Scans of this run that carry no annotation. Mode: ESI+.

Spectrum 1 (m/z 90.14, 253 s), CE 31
57.27 17
58.25 13
61.38 109
62.04 135
72.04 999
73.13 59

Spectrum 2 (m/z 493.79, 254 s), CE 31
221.05 19
229.59 20
243.23 17
251.50 23
273.69 19
291.08 14
295.54 16
300.17 15
305.96 27
314.81 14
317.64 13
320.53 20
335.00 29
349.70 12
364.48 27
393.56 11
476.34 16
482.29 999

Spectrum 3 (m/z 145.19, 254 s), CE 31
85.09 999
86.12 68
99.05 40
101.04 13
103.13 43
127.07 544

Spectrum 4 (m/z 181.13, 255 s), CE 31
132.32 50
133.16 659
134.15 999
135.09 237
136.17 16
138.22 13
149.01 210
161.01 22
162.03 43
163.06 41

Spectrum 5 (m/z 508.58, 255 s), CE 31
221.08 22
229.57 31
251.60 28
273.59 31
276.48 16
291.32 22
295.53 30
305.93 26
320.46 32
335.09 29
349.89 33
379.17 18
467.48 19
473.34 22
488.05 24
490.92 24
497.04 999
498.26 19

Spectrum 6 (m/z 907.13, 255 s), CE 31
429.25 436
557.37 682
628.39 249
718.34 173
726.59 190
741.41 430
778.28 239
792.22 744
812.71 150
839.65 597
840.60 179
848.34 927
848.95 706
849.56 168
863.08 999
887.81 476
891.69 208
896.00 202

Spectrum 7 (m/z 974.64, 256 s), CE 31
658.32 27
676.27 87
759.28 72
774.26 64
777.27 232
778.37 32
822.33 24
852.40 26
864.01 55
872.97 173
887.46 44
890.41 62
891.04 35
899.50 999
908.27 238
908.95 66
930.25 37
956.07 105

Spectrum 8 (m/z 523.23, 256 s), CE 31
221.08 29
229.57 23
242.99 19
251.69 39
273.76 34
291.07 23
295.56 24
305.83 39
317.69 18
320.44 47
335.09 43
349.79 32
364.31 30
482.35 26
488.01 28
502.62 34
505.24 18
511.65 999

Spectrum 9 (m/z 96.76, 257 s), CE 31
55.30 221
59.33 29
69.12 999
79.12 98
87.84 96

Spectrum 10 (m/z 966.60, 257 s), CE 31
501.22 46
542.25 39
557.87 72
803.42 32
806.25 28
806.98 28
826.49 80
870.59 31
874.41 34
879.00 46
882.99 387
885.02 106
910.92 22
916.65 301
922.57 999
934.47 75
935.76 54
948.49 26

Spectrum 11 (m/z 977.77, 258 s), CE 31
915.90 706
917.75 569
920.19 593
932.15 893
944.34 570
947.80 838
950.47 449
951.84 510
954.19 457
956.20 558
958.36 566
959.52 862
960.34 999
961.53 859
962.38 955
963.11 535
964.75 589
965.48 473

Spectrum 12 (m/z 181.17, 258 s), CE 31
95.18 31
107.14 38
121.14 27
123.17 20
132.32 42
133.15 617
134.13 999
135.11 426
136.21 39
138.19 14
139.19 27
145.16 35
148.97 185
152.09 15
160.88 30
162.10 44
163.11 199
164.12 25

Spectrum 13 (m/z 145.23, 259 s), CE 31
85.08 999
86.08 60
99.05 52
101.08 12
103.17 55
127.04 593
128.17 12

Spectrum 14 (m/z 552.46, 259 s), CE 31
199.14 37
221.18 69
229.70 58
243.02 47
251.49 64
273.71 81
285.63 38
295.54 53
300.15 54
305.89 52
317.80 42
320.33 46
335.07 75
349.83 74
364.40 41
517.39 60
532.14 60
541.01 999

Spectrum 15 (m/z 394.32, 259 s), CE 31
173.09 223
174.13 28
208.08 209
229.13 35
239.16 91
257.08 170
258.11 32
274.21 224
275.18 64
292.19 244
293.21 51
302.16 170
303.23 39
320.11 90
331.16 137
348.26 999
349.28 210
376.19 31

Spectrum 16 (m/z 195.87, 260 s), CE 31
89.04 27
133.15 24
135.23 44
137.18 58
138.16 30
149.18 38
150.06 24
151.05 52
153.08 18
154.06 100
163.28 196
164.05 999
167.06 27
168.07 22
177.06 100
178.11 124
179.14 49
181.61 26

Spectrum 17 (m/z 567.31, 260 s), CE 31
221.07 73
229.50 70
243.21 36
251.61 84
265.17 39
273.52 80
291.14 50
295.67 66
305.95 81
320.60 117
335.29 79
349.77 88
364.53 55
526.42 47
532.15 86
541.06 52
546.62 58
555.75 999

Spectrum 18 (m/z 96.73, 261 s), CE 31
55.24 96
56.95 46
67.01 111
68.22 94
69.10 999
79.05 159

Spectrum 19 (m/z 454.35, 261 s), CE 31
308.32 41
319.26 199
320.35 40
337.35 40
345.34 28
346.32 41
352.26 110
363.29 299
364.31 463
365.34 93
366.29 42
380.19 38
392.27 54
408.30 999
409.31 254
410.31 910
411.33 188
436.34 35

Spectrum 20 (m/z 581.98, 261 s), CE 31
221.19 88
229.66 69
243.14 50
251.80 99
273.69 67
291.15 45
295.46 96
305.86 74
317.38 51
320.58 122
335.25 104
349.73 92
364.39 85
379.23 66
540.69 83
546.61 93
561.50 105
570.40 999

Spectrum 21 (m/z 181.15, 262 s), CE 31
132.34 44
133.16 618
134.16 999
135.11 258
136.19 18
138.14 15
148.96 168
152.14 11
160.97 21
162.08 50
163.07 48
164.04 14

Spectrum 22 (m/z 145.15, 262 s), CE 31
85.10 999
86.05 62
98.12 10
99.15 41
103.08 53
127.04 514

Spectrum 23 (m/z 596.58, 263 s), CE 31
221.03 119
229.60 110
243.08 81
251.72 121
265.07 87
273.59 133
291.22 92
295.59 150
300.08 74
305.77 95
320.48 112
335.11 123
349.80 95
364.44 85
555.38 86
561.46 100
575.97 66
585.08 999

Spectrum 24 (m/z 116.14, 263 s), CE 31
70.08 999
84.07 115
87.14 11
97.16 15
98.16 19
116.17 14

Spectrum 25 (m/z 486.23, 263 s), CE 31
166.14 31
319.29 120
392.27 435
393.41 17
424.26 346
425.29 13
454.28 999
455.37 45
467.27 14
468.29 10

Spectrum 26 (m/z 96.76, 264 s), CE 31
55.08 999
55.86 38
68.46 248
69.25 910
79.10 353

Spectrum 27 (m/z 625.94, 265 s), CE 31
221.12 310
229.65 176
242.95 115
251.66 225
270.82 102
273.44 213
276.57 109
291.30 101
295.49 147
305.83 241
320.47 198
335.03 145
349.63 137
364.50 110
590.74 216
599.65 130
605.35 295
614.37 999

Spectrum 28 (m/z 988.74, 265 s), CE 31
523.41 56
602.32 52
817.34 196
818.34 45
832.34 55
871.43 46
904.83 284
916.57 48
919.24 75
922.87 61
952.16 70
955.92 393
957.42 68
958.04 166
962.92 48
963.58 999
964.82 47
974.16 57

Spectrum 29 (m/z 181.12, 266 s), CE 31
132.30 51
133.15 598
134.14 999
135.13 244
136.18 13
138.17 17
149.07 172
152.18 13
160.88 27
161.97 39
163.05 57
164.14 13

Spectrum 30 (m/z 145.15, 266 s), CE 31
85.10 999
86.07 62
98.20 10
99.08 43
101.09 12
103.16 43
117.19 21
127.03 548

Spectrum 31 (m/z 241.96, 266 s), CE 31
225.13 999

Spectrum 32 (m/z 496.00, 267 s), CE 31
221.12 316
242.97 319
256.19 270
285.43 402
300.08 437
306.77 252
314.91 474
317.58 293
320.61 292
328.61 440
329.53 258
344.04 466
350.55 303
361.49 409
372.65 352
476.65 270
478.23 347
483.09 999

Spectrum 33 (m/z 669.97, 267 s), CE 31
221.01 999
229.63 608
242.95 643
251.66 817
264.89 525
273.54 843
285.53 457
291.24 461
295.46 640
305.73 592
335.08 618
349.92 420
628.61 368
634.85 857
649.06 368
649.73 686
657.89 415
658.62 818

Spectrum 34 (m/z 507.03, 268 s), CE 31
221.09 361
243.14 285
270.88 277
273.61 271
285.38 348
295.45 282
300.19 441
314.75 281
317.63 280
329.47 300
339.62 462
350.73 443
361.68 256
372.72 308
383.60 416
405.62 330
487.38 246
494.04 999

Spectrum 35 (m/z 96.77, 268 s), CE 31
55.14 598
68.05 135
69.06 999
79.12 330

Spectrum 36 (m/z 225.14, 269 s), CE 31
119.08 53
120.10 10
133.13 999
134.21 123
143.15 12
151.12 12
161.11 473
162.21 52
165.09 107
174.09 255
175.09 21
177.21 24
179.06 29
189.15 67
192.06 28
207.08 603
208.20 72

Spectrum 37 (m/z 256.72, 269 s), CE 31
128.99 199
135.19 204
199.12 285
210.11 443
211.09 818
212.27 353
213.15 452
214.09 158
221.20 191
223.98 542
225.02 941
226.97 455
228.02 327
229.19 352
238.15 999
239.15 963
242.14 211
242.97 238

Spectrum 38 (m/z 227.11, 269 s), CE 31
119.19 64
120.11 74
133.18 867
134.15 999
135.14 47
161.15 329
162.17 551
163.27 46
166.11 119
167.19 76
174.14 126
175.19 282
190.13 83
191.15 41
195.23 53
208.11 701
209.14 857
210.18 49

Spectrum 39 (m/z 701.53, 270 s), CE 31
219.21 126
414.27 57
516.28 674
517.28 69
531.99 131
552.42 48
579.68 60
588.51 999
589.46 41
622.57 152
623.78 48
625.57 39
628.45 116
632.00 130
651.51 175
657.53 613
658.24 47
689.06 522

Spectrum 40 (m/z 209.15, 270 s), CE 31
133.23 195
134.13 999
135.12 252
136.10 10

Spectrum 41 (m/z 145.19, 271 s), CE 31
85.11 999
86.16 62
88.15 12
99.08 39
101.06 15
103.16 42
127.05 592

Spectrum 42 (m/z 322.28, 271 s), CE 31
142.25 36
152.10 103
161.09 46
164.19 25
181.08 25
193.06 137
217.20 25
245.20 22
259.18 210
260.19 33
263.20 40
276.22 999
277.23 183
278.25 151
279.24 36
287.34 46
304.30 37
305.17 114

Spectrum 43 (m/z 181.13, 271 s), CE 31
132.33 50
133.18 607
134.13 999
135.11 222
136.22 14
137.98 20
149.00 173
152.09 11
160.95 19
162.05 40
163.10 44
164.10 11

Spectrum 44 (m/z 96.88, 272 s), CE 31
55.08 763
67.13 61
68.04 52
69.17 999
79.17 70

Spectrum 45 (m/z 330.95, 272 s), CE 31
186.10 248
194.03 133
248.94 134
252.91 140
283.61 144
284.23 301
285.25 251
286.16 858
287.15 222
295.24 154
297.95 346
298.85 607
303.12 178
312.20 658
313.16 999
314.00 350
316.28 185
321.08 232

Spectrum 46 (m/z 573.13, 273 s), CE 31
221.13 621
243.17 747
264.95 535
270.91 621
285.60 650
295.63 691
300.20 999
314.91 669
320.40 646
328.65 515
329.61 651
344.22 869
350.42 473
361.66 654
366.00 506
372.73 620
387.87 474
405.63 480

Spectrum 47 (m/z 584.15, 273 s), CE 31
221.14 999
285.44 857
291.14 651
300.13 648
305.89 618
314.97 714
317.76 984
320.56 860
335.08 957
339.82 683
344.07 960
349.80 815
358.76 675
361.68 608
364.37 666
387.96 719
553.28 723
564.34 578

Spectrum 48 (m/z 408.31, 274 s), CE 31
173.10 258
174.20 31
208.08 21
253.18 92
271.29 36
288.21 156
289.18 66
290.30 27
306.19 417
307.33 62
316.20 150
317.19 37
334.15 95
344.33 21
345.23 82
362.28 999
363.28 196
390.21 38

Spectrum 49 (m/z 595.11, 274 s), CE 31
221.16 999
243.02 690
265.03 893
285.34 654
291.29 582
295.54 596
300.25 879
314.84 686
317.56 802
320.65 653
329.42 854
344.04 986
361.63 594
364.62 684
365.98 664
564.50 651
568.74 593
575.40 607

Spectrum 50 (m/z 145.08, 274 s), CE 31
85.09 999
86.10 67
98.08 15
99.10 41
101.07 22
103.09 46
127.03 559

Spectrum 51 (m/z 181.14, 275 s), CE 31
133.07 650
134.15 999
135.14 218
136.09 16
138.12 16
148.98 195
152.04 19
153.12 12
161.01 20
162.05 48
163.08 52
164.11 15

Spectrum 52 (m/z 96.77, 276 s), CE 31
55.05 999
56.44 50
69.18 824
79.14 688
97.16 88

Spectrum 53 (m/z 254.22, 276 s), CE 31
225.21 12
235.19 23
237.13 999

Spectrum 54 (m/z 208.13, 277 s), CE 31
133.12 248
135.08 214
138.14 484
139.19 406
151.15 238
153.16 313
161.11 258
163.09 188
167.16 396
174.96 427
175.95 376
177.04 170
179.16 662
180.20 366
181.17 479
189.10 866
190.12 673
191.08 999

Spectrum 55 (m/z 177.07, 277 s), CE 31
144.03 14
145.00 93
149.05 999

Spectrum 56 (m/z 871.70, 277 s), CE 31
280.20 31
516.33 752
517.32 107
618.50 313
629.46 80
755.12 54
762.22 80
787.53 66
792.92 999
794.60 32
798.88 337
812.27 42
822.05 56
827.97 437
839.37 123
844.16 993
845.17 68
853.69 31

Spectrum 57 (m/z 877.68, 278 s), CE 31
747.07 189
755.40 185
795.63 270
809.67 258
829.87 192
831.67 252
835.17 245
840.64 292
844.22 190
847.67 999
849.11 280
855.12 323
856.16 228
858.40 277
860.51 698
863.18 286
863.96 321
877.68 284

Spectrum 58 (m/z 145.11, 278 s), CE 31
85.09 999
86.13 60
99.06 36
100.97 19
103.17 45
127.03 508

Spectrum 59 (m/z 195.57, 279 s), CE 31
89.13 150
133.13 163
135.07 174
137.07 299
138.19 171
139.13 160
149.06 337
150.21 163
151.05 987
152.11 176
153.09 146
154.12 512
163.06 946
163.98 670
167.08 361
168.11 208
177.10 999
178.06 804

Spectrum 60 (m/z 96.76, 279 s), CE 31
55.15 620
69.17 999
79.16 184

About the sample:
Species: Rattus norvegicus
Instrument: Thermo Q Exactive Orbitrap
Study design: Study of cerebral metabolite pools in rat brain after acute cocaine injection and after withdrawal following repeated cocaine, compared with controls.
Sample: material: brain tissue; method: positive mode, reversed phase C18-PFP; chromatography: Reversed phase; ACE Excel 2 C18-PFP (100 x 2.1mm, 2um)
Title: Cocaine administration and withdrawal
